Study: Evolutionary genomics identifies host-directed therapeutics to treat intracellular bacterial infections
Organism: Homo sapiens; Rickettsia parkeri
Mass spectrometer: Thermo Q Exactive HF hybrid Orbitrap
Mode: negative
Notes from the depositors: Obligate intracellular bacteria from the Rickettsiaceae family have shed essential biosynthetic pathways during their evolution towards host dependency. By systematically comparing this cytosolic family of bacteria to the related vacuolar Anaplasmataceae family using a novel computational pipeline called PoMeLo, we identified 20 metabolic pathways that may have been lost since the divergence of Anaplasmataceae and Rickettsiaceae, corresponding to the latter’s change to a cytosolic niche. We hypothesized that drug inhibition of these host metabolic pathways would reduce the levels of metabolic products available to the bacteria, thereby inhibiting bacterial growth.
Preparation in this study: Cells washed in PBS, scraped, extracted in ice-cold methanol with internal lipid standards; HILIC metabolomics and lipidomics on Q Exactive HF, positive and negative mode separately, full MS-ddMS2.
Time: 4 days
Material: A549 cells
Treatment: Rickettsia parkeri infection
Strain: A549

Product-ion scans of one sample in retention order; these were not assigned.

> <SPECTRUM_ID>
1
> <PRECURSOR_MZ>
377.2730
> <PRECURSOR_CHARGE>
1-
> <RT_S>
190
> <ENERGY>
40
m/z,int (%)
68.520,53
102.399,48
126.912,48
141.285,55
169.234,54
210.426,49
301.796,100
//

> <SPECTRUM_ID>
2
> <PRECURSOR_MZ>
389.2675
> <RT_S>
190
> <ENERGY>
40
m/z,int (%)
59.012,40
68.892,5
69.012,5
81.043,5
161.863,5
298.055,5
301.794,26
307.264,100
389.267,29
//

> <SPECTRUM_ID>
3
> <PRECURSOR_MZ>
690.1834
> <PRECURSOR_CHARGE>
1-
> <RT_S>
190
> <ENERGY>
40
m/z,int (%)
57.019,7
61.987,10
66.943,8
239.898,7
255.233,100
301.763,8
301.801,25
534.050,8
580.216,77
//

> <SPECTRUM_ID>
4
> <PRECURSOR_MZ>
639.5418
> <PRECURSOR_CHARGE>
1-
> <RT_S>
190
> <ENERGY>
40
m/z,int (%)
53.986,6
61.987,9
301.801,7
307.264,100
371.945,7
500.659,6
//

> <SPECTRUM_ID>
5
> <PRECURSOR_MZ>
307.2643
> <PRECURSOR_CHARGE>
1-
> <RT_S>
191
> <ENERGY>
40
m/z,int (%)
301.788,1
307.264,100
//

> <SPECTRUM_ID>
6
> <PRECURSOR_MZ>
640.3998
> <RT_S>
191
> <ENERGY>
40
m/z,int (%)
57.033,33
69.917,16
76.084,17
78.958,25
83.049,37
177.127,28
179.991,19
221.117,100
301.798,19
307.265,77
308.268,57
311.846,18
436.281,30
640.399,23
//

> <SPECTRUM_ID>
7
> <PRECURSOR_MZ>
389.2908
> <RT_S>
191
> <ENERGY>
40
m/z,int (%)
59.012,38
66.884,5
140.890,6
204.888,5
301.808,5
307.264,100
//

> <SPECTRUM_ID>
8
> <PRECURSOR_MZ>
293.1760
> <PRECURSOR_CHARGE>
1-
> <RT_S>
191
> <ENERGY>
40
m/z,int (%)
71.013,8
79.956,5
96.959,36
136.088,32
177.091,7
192.115,31
193.159,54
205.122,8
220.146,55
221.154,100
236.105,79
249.186,18
274.878,6
293.177,70
//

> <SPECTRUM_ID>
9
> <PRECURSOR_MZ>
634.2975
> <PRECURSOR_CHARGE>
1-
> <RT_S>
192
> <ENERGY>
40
m/z,int (%)
61.987,58
81.900,8
105.069,10
126.026,9
156.030,11
301.785,18
312.292,100
//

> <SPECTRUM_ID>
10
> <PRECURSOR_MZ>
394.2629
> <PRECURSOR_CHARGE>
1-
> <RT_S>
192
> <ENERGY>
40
m/z,int (%)
59.013,8
61.987,100
86.024,6
236.962,6
301.778,8
//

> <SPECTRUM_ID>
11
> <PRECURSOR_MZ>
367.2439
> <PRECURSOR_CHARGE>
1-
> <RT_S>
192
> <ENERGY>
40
m/z,int (%)
65.432,64
75.815,76
110.432,74
229.147,73
301.784,100
//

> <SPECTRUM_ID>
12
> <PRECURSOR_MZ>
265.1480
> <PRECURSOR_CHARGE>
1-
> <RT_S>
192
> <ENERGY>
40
m/z,int (%)
96.959,100
139.016,3
159.037,3
185.997,3
188.121,3
196.804,3
233.802,4
265.148,90
//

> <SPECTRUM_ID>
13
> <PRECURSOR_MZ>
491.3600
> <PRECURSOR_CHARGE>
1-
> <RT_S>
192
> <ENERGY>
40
m/z,int (%)
57.630,62
59.752,67
211.643,74
242.557,70
301.803,100
445.626,85
482.393,80
//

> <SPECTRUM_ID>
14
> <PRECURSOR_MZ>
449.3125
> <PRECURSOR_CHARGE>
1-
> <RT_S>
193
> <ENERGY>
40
m/z,int (%)
58.939,39
80.102,41
107.046,43
203.146,48
242.130,54
260.743,42
301.780,100
311.215,49
399.389,44
//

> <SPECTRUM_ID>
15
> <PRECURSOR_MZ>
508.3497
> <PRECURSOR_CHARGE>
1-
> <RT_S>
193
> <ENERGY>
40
m/z,int (%)
51.377,19
61.987,100
66.383,19
//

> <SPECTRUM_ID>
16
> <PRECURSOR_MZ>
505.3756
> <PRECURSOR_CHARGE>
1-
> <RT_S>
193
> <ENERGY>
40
m/z,int (%)
59.013,100
82.971,6
301.799,15
420.979,8
//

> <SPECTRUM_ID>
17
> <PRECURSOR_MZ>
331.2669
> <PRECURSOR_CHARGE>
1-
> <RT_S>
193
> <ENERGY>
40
m/z,int (%)
59.929,4
105.096,4
267.998,5
295.246,9
301.770,9
301.812,11
313.257,17
331.267,100
//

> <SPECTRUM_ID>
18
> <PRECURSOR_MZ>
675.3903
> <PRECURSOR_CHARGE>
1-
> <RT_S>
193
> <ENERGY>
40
m/z,int (%)
59.013,9
61.987,100
95.084,8
138.925,8
232.775,8
301.797,16
471.775,10
//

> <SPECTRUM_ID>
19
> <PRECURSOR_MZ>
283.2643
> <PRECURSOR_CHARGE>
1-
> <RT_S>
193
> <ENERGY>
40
m/z,int (%)
283.264,100
283.337,1
//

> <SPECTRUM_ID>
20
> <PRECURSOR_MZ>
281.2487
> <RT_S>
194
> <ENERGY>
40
m/z,int (%)
281.136,1
281.175,1
281.249,100
281.339,1
//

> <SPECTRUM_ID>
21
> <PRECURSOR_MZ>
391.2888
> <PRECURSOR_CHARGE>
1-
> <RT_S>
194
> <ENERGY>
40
m/z,int (%)
59.013,100
331.267,2
//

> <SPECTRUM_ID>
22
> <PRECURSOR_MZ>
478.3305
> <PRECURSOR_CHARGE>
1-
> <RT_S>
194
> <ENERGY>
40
m/z,int (%)
78.958,91
106.899,9
122.000,11
125.859,9
140.010,10
196.038,28
301.789,16
305.031,8
478.329,100
//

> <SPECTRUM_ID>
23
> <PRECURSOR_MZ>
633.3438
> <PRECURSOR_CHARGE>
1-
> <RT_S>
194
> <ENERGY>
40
m/z,int (%)
53.207,8
55.466,7
61.987,100
76.813,8
82.347,8
149.205,8
151.603,8
167.494,8
173.839,7
202.435,8
221.321,9
301.782,13
//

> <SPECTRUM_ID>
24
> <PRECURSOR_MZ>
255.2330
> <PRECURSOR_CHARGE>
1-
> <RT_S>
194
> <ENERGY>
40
m/z,int (%)
255.169,1
255.233,100
//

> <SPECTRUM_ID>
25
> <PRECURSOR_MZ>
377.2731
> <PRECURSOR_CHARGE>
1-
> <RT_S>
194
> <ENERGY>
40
m/z,int (%)
51.520,44
79.499,39
122.516,37
138.541,44
301.797,100
308.575,49
338.426,49
//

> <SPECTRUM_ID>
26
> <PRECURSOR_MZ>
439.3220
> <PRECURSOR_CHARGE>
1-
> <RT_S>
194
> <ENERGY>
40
m/z,int (%)
59.013,29
61.987,12
73.029,32
230.034,11
301.774,16
301.807,16
383.297,40
430.150,13
439.322,100
//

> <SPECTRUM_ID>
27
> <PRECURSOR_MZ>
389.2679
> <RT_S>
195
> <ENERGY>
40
m/z,int (%)
59.013,58
210.977,9
301.810,12
307.264,100
389.268,25
//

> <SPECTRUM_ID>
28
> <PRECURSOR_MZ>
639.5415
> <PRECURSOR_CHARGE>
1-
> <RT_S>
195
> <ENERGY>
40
m/z,int (%)
61.987,23
98.962,10
101.926,10
243.073,10
301.780,18
307.264,100
416.369,10
//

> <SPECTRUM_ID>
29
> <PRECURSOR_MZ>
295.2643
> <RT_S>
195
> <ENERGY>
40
m/z,int (%)
71.955,3
76.985,3
89.002,3
133.958,3
295.264,100
//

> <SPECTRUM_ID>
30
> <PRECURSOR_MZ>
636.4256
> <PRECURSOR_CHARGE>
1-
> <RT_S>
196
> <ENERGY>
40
m/z,int (%)
61.987,26
215.920,23
301.788,39
337.313,100
562.388,54
//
